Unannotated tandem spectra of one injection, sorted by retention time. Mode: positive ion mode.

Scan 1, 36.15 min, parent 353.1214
- dominant (>60%): 116.053 / 172.116
- minor (5-25%): 57.071 / 59.991 / 88.022 / 148.025 / 204.088

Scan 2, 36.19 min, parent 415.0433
- dominant (>60%): 116.053 / 415.043
- major (25-60%): 172.116
- minor (5-25%): 57.071 / 59.991 / 88.022 / 128.144 / 229.973
- trace (<5%): 286.036

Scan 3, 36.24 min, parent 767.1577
- dominant (>60%): 415.043
- major (25-60%): 116.053
- minor (5-25%): 172.115 / 229.973 / 358.980 / 471.105

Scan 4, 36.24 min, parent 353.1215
- dominant (>60%): 116.053 / 172.116
- minor (5-25%): 57.071 / 59.991 / 88.022 / 148.025 / 204.088

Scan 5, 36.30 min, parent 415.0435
- dominant (>60%): 116.053 / 415.043
- major (25-60%): 172.116
- minor (5-25%): 57.071 / 59.991 / 88.022 / 128.144 / 229.973

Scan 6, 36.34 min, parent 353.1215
- dominant (>60%): 116.053 / 172.116
- major (25-60%): 204.088
- minor (5-25%): 57.071 / 59.991 / 88.022 / 148.025

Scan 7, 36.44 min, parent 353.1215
- dominant (>60%): 116.053 / 172.116
- major (25-60%): 204.088
- minor (5-25%): 57.071 / 59.991 / 88.022 / 148.025

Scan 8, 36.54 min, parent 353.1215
- dominant (>60%): 116.053 / 172.116
- major (25-60%): 204.088
- minor (5-25%): 57.071 / 59.991 / 88.022 / 148.025

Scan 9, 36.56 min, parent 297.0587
- dominant (>60%): 256.264
- major (25-60%): 116.053
- minor (5-25%): 88.022 / 148.025 / 232.928 / 250.939

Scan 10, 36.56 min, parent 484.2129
- dominant (>60%): 82.066
- major (25-60%): 214.123
- minor (5-25%): 131.049 / 231.065 / 335.128

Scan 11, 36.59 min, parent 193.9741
- dominant (>60%): 59.050 / 135.044
- major (25-60%): 58.066 / 60.053 / 101.060 / 108.961 / 130.017 / 152.948 / 170.959
- minor (5-25%): 57.034 / 66.066 / 85.897 / 115.076 / 125.964 / 147.833 / 147.968 / 153.033 / 170.973

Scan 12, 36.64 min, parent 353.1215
- dominant (>60%): 116.053 / 172.116
- major (25-60%): 204.088
- minor (5-25%): 57.071 / 59.991 / 88.022 / 148.025

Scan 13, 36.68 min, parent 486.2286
- dominant (>60%): 82.066
- major (25-60%): 214.123
- minor (5-25%): 205.086 / 319.133 / 337.144 / 354.171

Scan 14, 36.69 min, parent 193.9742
- dominant (>60%): 59.050 / 101.060 / 130.017 / 135.044
- major (25-60%): 58.066 / 60.053 / 108.961 / 152.949 / 170.959
- minor (5-25%): 57.003 / 111.068 / 123.991 / 135.116 / 142.979 / 153.053 / 170.972 / 170.985 / 193.974

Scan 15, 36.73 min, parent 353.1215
- dominant (>60%): 116.053 / 172.116
- major (25-60%): 204.088
- minor (5-25%): 57.071 / 59.991 / 88.022 / 148.025

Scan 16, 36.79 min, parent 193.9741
- dominant (>60%): 59.050 / 135.044
- major (25-60%): 60.053 / 101.061 / 130.017 / 170.958
- minor (5-25%): 57.034 / 58.066 / 108.962 / 112.007 / 135.116 / 139.169 / 148.028 / 152.948 / 170.972
- trace (<5%): 102.977 / 115.076 / 142.977

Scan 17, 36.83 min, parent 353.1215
- dominant (>60%): 116.053 / 172.116
- minor (5-25%): 57.071 / 59.991 / 88.022 / 148.025 / 204.088

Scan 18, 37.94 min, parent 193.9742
- dominant (>60%): 59.050 / 135.044
- major (25-60%): 60.053 / 101.060 / 108.962 / 130.017 / 152.948 / 170.959
- minor (5-25%): 58.066 / 103.076 / 148.027 / 153.033 / 177.890
- trace (<5%): 57.034

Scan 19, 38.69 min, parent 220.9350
- dominant (>60%): 90.977
- major (25-60%): 59.050 / 87.045
- minor (5-25%): 80.949 / 101.060

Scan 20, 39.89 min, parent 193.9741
- dominant (>60%): 59.050
- major (25-60%): 58.066 / 60.053 / 101.060 / 130.017 / 135.044
- minor (5-25%): 108.962 / 148.027 / 152.948 / 170.959
- trace (<5%): 58.038 / 135.117

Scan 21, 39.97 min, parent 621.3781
- dominant (>60%): 553.390
- major (25-60%): 313.181
- minor (5-25%): 90.092 / 105.001
- trace (<5%): 532.416

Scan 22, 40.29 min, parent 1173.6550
- dominant (>60%): 553.390
- major (25-60%): 313.181 / 643.253

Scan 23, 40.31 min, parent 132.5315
- dominant (>60%): 89.003
- major (25-60%): 98.008
- minor (5-25%): 88.005 / 101.012 / 112.018 / 114.092 / 117.960
- trace (<5%): 79.997 / 86.097 / 100.015 / 118.968

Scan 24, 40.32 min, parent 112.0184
- dominant (>60%): 89.003 / 98.008
- minor (5-25%): 70.066 / 100.011 / 107.012 / 112.018
- trace (<5%): 62.022

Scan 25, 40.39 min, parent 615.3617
- dominant (>60%): 329.146 / 615.361
- major (25-60%): 347.157 / 401.167
- minor (5-25%): 89.060 / 133.086 / 160.958 / 178.969 / 196.979 / 243.163 / 261.174 / 287.135 / 305.146 / 311.134 / 351.184 / 370.173 / 375.153
- trace (<5%): 297.174

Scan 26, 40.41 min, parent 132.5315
- dominant (>60%): 89.003
- major (25-60%): 98.008
- minor (5-25%): 86.097 / 88.005 / 101.012 / 112.018 / 114.092 / 117.960
- trace (<5%): 100.015 / 107.013 / 118.968

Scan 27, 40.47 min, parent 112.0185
- dominant (>60%): 89.003
- major (25-60%): 98.008
- minor (5-25%): 88.005
- trace (<5%): 70.066 / 71.061

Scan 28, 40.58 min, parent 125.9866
- dominant (>60%): 84.960
- minor (5-25%): 56.050 / 83.013 / 84.081 / 102.971
- trace (<5%): 56.966 / 85.077 / 89.126

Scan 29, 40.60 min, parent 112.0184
- dominant (>60%): 89.003
- major (25-60%): 98.008
- minor (5-25%): 70.066 / 71.061

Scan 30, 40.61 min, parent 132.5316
- dominant (>60%): 89.003 / 98.008
- minor (5-25%): 86.097 / 88.005 / 101.012 / 112.018 / 114.092 / 117.960 / 118.968
- trace (<5%): 97.010 / 100.014

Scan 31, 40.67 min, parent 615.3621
- dominant (>60%): 329.146 / 615.361
- major (25-60%): 347.157 / 401.167
- minor (5-25%): 89.060 / 133.086 / 160.958 / 178.969 / 196.980 / 243.163 / 261.174 / 297.173 / 370.174 / 375.153
- trace (<5%): 110.976 / 128.986 / 351.183 / 416.258

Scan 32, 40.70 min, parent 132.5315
- dominant (>60%): 89.003
- major (25-60%): 98.008
- minor (5-25%): 86.097 / 88.005 / 101.012 / 112.018 / 114.092 / 117.960
- trace (<5%): 100.015

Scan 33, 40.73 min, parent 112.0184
- dominant (>60%): 89.002
- major (25-60%): 98.008
- trace (<5%): 60.062

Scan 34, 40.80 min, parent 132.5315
- dominant (>60%): 89.003
- major (25-60%): 98.008
- minor (5-25%): 86.097 / 88.005 / 101.012 / 112.018 / 114.092 / 117.960
- trace (<5%): 97.010 / 118.968

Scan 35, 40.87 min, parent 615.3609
- dominant (>60%): 329.146 / 615.361
- major (25-60%): 401.168
- minor (5-25%): 89.061 / 133.086 / 160.958 / 178.969 / 196.980 / 243.163 / 261.174 / 347.157 / 370.173 / 375.152
- trace (<5%): 287.135 / 297.173 / 305.145 / 311.136 / 351.184

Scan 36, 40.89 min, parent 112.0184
- dominant (>60%): 89.003 / 98.008
- minor (5-25%): 70.066 / 79.998

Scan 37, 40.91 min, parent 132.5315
- dominant (>60%): 89.003
- major (25-60%): 98.008
- minor (5-25%): 86.097 / 88.005 / 100.015 / 101.012 / 112.018 / 114.092 / 117.960
- trace (<5%): 79.997

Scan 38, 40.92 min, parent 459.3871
- dominant (>60%): 73.029
- major (25-60%): 57.071 / 71.086 / 85.102 / 273.189 / 459.387
- minor (5-25%): 55.019 / 99.117 / 219.178 / 241.216 / 291.199
- trace (<5%): 113.133

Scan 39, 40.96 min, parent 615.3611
- dominant (>60%): 329.146 / 615.361
- major (25-60%): 347.157 / 401.168
- minor (5-25%): 89.060 / 128.986 / 133.086 / 160.958 / 178.969 / 196.979 / 243.164 / 261.173 / 287.135 / 305.145 / 351.185 / 370.173 / 375.152
- trace (<5%): 311.135

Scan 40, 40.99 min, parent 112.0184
- dominant (>60%): 89.003
- major (25-60%): 98.008
- minor (5-25%): 112.019

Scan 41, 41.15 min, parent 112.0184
- dominant (>60%): 89.002
- major (25-60%): 98.008
- minor (5-25%): 70.066 / 71.061
- trace (<5%): 64.998

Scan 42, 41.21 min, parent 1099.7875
- dominant (>60%): 553.391
- major (25-60%): 313.181
- minor (5-25%): 569.367

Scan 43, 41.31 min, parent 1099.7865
- dominant (>60%): 553.391
- major (25-60%): 313.181
- minor (5-25%): 569.367

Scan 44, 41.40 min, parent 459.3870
- dominant (>60%): 73.029
- major (25-60%): 57.071 / 71.086 / 85.102 / 273.188 / 459.388
- minor (5-25%): 55.019 / 99.118 / 113.133 / 219.178 / 241.217 / 291.200
- trace (<5%): 169.195

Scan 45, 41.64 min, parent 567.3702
- dominant (>60%): 277.178 / 327.160 / 567.370

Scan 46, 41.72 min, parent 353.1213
- dominant (>60%): 116.053 / 172.116
- major (25-60%): 204.088
- minor (5-25%): 57.071 / 59.991 / 88.022 / 148.025

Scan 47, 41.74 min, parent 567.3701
- dominant (>60%): 277.178 / 327.160
- major (25-60%): 567.370

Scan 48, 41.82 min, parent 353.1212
- dominant (>60%): 116.053 / 172.116
- minor (5-25%): 57.071 / 59.991 / 88.022 / 148.025 / 204.088

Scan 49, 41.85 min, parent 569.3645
- dominant (>60%): 569.370
- major (25-60%): 279.194
- minor (5-25%): 329.174
- trace (<5%): 89.060 / 277.178 / 278.181 / 279.165 / 313.181

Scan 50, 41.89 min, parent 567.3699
- dominant (>60%): 277.178
- major (25-60%): 327.160 / 567.369

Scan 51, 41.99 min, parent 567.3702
- dominant (>60%): 277.178
- major (25-60%): 327.160 / 567.369

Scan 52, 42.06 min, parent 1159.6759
- dominant (>60%): 629.274
- major (25-60%): 553.390
- minor (5-25%): 313.181

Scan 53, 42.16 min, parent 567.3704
- dominant (>60%): 277.178
- major (25-60%): 327.160 / 567.369

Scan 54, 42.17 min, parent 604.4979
- dominant (>60%): 74.097
- minor (5-25%): 59.050 / 60.056 / 117.091 / 143.016 / 329.214
- trace (<5%): 105.001

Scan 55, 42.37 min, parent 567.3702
- dominant (>60%): 277.178
- major (25-60%): 567.369
- minor (5-25%): 313.181 / 327.160

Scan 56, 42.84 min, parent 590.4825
- dominant (>60%): 60.056
- major (25-60%): 105.001
- minor (5-25%): 57.071 / 71.086 / 545.424
- trace (<5%): 73.029 / 85.102

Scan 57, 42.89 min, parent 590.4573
- dominant (>60%): 60.056
- major (25-60%): 105.001
- minor (5-25%): 57.071 / 71.086 / 85.102 / 545.425
- trace (<5%): 73.029

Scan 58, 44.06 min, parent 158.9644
- dominant (>60%): 90.977
- major (25-60%): 114.067
- minor (5-25%): 72.045
- trace (<5%): 100.076

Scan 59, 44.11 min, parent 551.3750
- dominant (>60%): 551.375
- major (25-60%): 311.165 / 313.181
- minor (5-25%): 261.183

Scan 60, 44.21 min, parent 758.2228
- dominant (>60%): 299.062
- major (25-60%): 91.058 / 167.056 / 239.095 / 359.029
- minor (5-25%): 60.056 / 73.048 / 149.045 / 221.084 / 225.043 / 281.051 / 285.010 / 344.977 / 355.070 / 415.037 / 429.089 / 503.108 / 758.222

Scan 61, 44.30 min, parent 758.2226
- dominant (>60%): 299.062
- major (25-60%): 91.058 / 167.056 / 239.095 / 359.029
- minor (5-25%): 73.048 / 149.045 / 221.085 / 225.043 / 281.051 / 285.010 / 344.977 / 355.071 / 415.037 / 429.089 / 503.108 / 758.221

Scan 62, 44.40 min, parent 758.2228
- dominant (>60%): 299.062
- major (25-60%): 167.056 / 239.095 / 359.029
- minor (5-25%): 73.048 / 91.058 / 149.045 / 221.084 / 225.043 / 281.052 / 285.010 / 344.977 / 355.070 / 415.038 / 429.089 / 503.109 / 758.221

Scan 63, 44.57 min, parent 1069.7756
- dominant (>60%): 313.181 / 539.375 / 553.390
- major (25-60%): 299.165

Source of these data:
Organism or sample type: Piper methysticum
Mass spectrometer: Q Exactive
Study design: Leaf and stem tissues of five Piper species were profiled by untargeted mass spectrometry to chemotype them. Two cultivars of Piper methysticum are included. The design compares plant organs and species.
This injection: material: stem; strain: Honokane
Dataset: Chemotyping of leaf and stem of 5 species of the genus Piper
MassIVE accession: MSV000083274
